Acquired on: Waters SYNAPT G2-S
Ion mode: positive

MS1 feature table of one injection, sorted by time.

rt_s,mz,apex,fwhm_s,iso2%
303,136.063,2.9e2,1,-
304,150.113,2.5e2,1,-
304,170.130,2.5e2,2,-
304,256.967,4.2e2,1,-
305,428.034,3.2e2,3,-
305,172.943,2.2e2,1,-
306,767.116,3.4e2,1,-
306,111.092,3.2e2,2,-
306,217.105,2.7e2,2,-
308,140.002,4.9e2,5,-
308,214.955,3.0e2,4,-
308,768.121,2.4e2,4,-
308,125.027,2.4e2,2,-
308,440.592,4.0e2,1,-
310,82.998,3.5e2,1,-
310,149.024,3.0e2,2,-
310,128.955,2.8e2,5,-
311,150.112,2.6e2,1,-
311,111.092,3.7e2,2,-
311,767.616,2.8e2,2,-
311,102.969,2.3e2,2,-
312,767.110,3.3e2,2,-
313,125.026,2.4e2,2,-
314,183.115,2.4e2,6,-
314,150.113,3.4e2,4,-
315,428.038,3.6e2,2,-
315,280.099,5.0e2,2,-
315,111.092,3.5e2,1,-
315,183.113,2.7e2,2,-
315,767.118,2.8e2,1,-
317,140.002,5.0e2,3,-
317,428.040,4.6e2,1,-
317,225.158,3.0e2,1,-
317,128.955,3.2e2,4,-
318,767.106,3.6e2,1,-
318,217.104,2.9e2,3,-
319,139.123,2.6e2,3,-
321,183.113,2.6e2,8,-
321,214.955,3.4e2,3,-
321,111.093,2.9e2,4,-
322,261.131,4.0e2,5,-
322,767.115,3.0e2,3,-
322,140.002,5.3e2,1,-
322,418.572,3.2e2,1,-
323,240.988,2.2e2,1,-
323,768.120,5.2e2,1,-
323,428.037,5.0e2,1,-
323,418.577,4.4e2,1,-
325,171.149,2.3e2,1,-
326,194.118,4.5e2,3,-
326,768.127,2.9e2,1,-
326,128.953,2.4e2,1,-
326,82.998,3.9e2,1,-
327,816.142,2.6e2,1,-
328,261.131,2.5e2,1,-
328,136.062,3.4e2,2,-
329,214.953,2.5e2,2,-
329,816.156,2.6e2,1,-
330,150.112,3.6e2,3,-
330,820.525,3.6e2,2,-
332,198.161,2.7e2,3,-
334,261.130,3.9e2,1,-
334,418.582,2.4e2,3,-
334,171.151,3.1e2,1,-
334,820.033,4.1e2,3,-
334,816.149,2.9e2,1,-
334,547.685,3.3e2,1,-
334,767.112,2.2e2,1,-
335,547.018,5.0e2,3,-
335,821.016,2.8e2,1,-
335,821.525,2.6e2,2,-
336,768.123,2.5e2,2,-
337,831.020,2.8e2,1,-
337,428.037,4.2e2,2,-
337,606.511,3.6e2,4,-
337,547.021,2.8e2,3,-
338,547.349,2.5e2,4,-
338,819.030,2.8e2,1,-
338,821.022,4.1e2,1,-
338,150.112,3.2e2,1,-
339,183.113,3.4e2,4,-
340,821.030,2.5e2,1,-
340,256.969,4.2e2,2,-
342,172.944,2.4e2,2,-
342,428.038,3.8e2,2,-
342,128.954,2.4e2,2,-
343,187.145,2.5e2,1,-
343,419.586,3.3e2,1,-
343,384.564,2.3e2,1,-
343,170.130,2.5e2,2,-
344,139.123,2.8e2,5,-
344,256.963,3.2e2,3,-
344,128.954,2.7e2,3,-
345,305.156,3.1e2,8,-
347,305.160,2.6e2,4,-
348,339.229,3.2e2,6,-
348,150.113,3.7e2,1,-
348,283.175,2.8e2,6,-
349,183.109,2.4e2,1,-
350,136.062,3.3e2,1,-
350,82.998,4.0e2,2,-
351,428.036,3.1e2,3,-
353,128.954,2.7e2,1,-
354,339.230,2.8e2,2,-
354,111.092,2.8e2,2,-
354,172.944,2.7e2,1,-
355,132.103,2.6e2,1,-
355,256.963,4.5e2,2,-
355,128.954,2.5e2,6,-
355,214.954,2.4e2,3,-
356,139.123,2.4e2,2,-
356,82.998,3.1e2,1,-
357,170.129,3.0e2,4,-
357,140.003,5.1e2,5,-
360,256.964,5.3e2,6,-
360,283.176,3.8e2,1,-
361,82.998,3.7e2,2,-
362,305.157,2.8e2,2,-
362,111.093,3.0e2,4,-
363,283.176,2.7e2,1,-
364,171.150,2.4e2,1,-
364,139.123,2.5e2,4,-
365,170.128,2.4e2,1,-
365,305.159,2.6e2,1,-
365,183.113,2.3e2,3,-
365,128.955,3.1e2,1,-
365,327.197,2.3e2,1,-
366,283.174,2.5e2,1,-
366,768.118,2.4e2,1,-
367,349.184,2.2e2,2,-
367,327.202,5.6e2,3,-
368,111.093,2.4e2,1,-
368,136.062,2.6e2,1,-
369,124.026,5.4e2,2,-
370,271.203,3.9e2,5,-
370,183.113,3.3e2,5,-
370,768.118,2.7e2,6,-
370,140.003,4.5e2,5,-
370,214.955,2.6e2,2,-
374,136.062,3.0e2,2,-
374,768.124,2.3e2,4,-
374,271.201,4.8e2,2,-
374,312.227,4.4e2,2,-
375,280.099,5.0e2,2,-
376,384.562,2.4e2,1,-
376,312.229,4.4e2,3,-
376,327.201,2.9e2,4,-
376,194.120,3.9e2,1,-
376,271.204,3.6e2,3,-
378,354.239,2.5e2,1,-
379,261.127,2.3e2,1,-
379,183.113,2.9e2,3,-
379,271.201,2.9e2,3,-
379,280.094,3.8e2,2,-
380,128.953,2.6e2,1,-
381,338.245,2.4e2,2,-
381,82.998,3.3e2,5,-
381,327.201,3.1e2,2,-
381,128.954,2.6e2,4,-
382,111.092,2.3e2,1,-
382,171.151,2.5e2,2,-
385,371.226,5.3e2,3,-
385,388.253,3.4e2,4,-
385,312.231,3.3e2,1,-
385,271.203,3.1e2,6,-
386,150.112,3.5e2,1,-
386,214.954,3.0e2,2,-
386,256.968,2.6e2,1,-
387,327.205,3.4e2,1,-
387,170.129,2.8e2,2,-
387,271.200,3.1e2,2,-
388,384.564,2.3e2,1,-
388,111.092,3.0e2,2,-
388,388.254,3.2e2,4,-
389,183.113,2.5e2,4,-
389,140.002,3.3e2,4,-
390,150.114,2.6e2,3,-
390,128.954,2.4e2,1,-
392,280.094,3.9e2,2,-
392,214.956,2.7e2,1,-
392,768.115,2.8e2,3,-
392,427.096,2.4e2,2,-
393,428.039,3.4e2,3,-
393,371.231,2.9e2,3,-
394,507.999,2.7e2,6,-
394,768.128,3.3e2,8,-
394,445.564,2.2e2,3,-
394,150.113,3.7e2,2,-
395,371.226,2.7e2,2,-
395,124.026,4.1e2,2,-
395,170.131,3.3e2,1,-
396,243.116,3.4e2,2,-
396,214.955,2.9e2,2,-
396,183.114,2.9e2,3,-
396,427.593,2.7e2,4,-
396,261.127,2.4e2,5,-
396,128.954,3.8e2,1,-
396,385.064,3.3e2,4,-
396,136.062,4.5e2,4,-
398,171.150,2.6e2,5,-
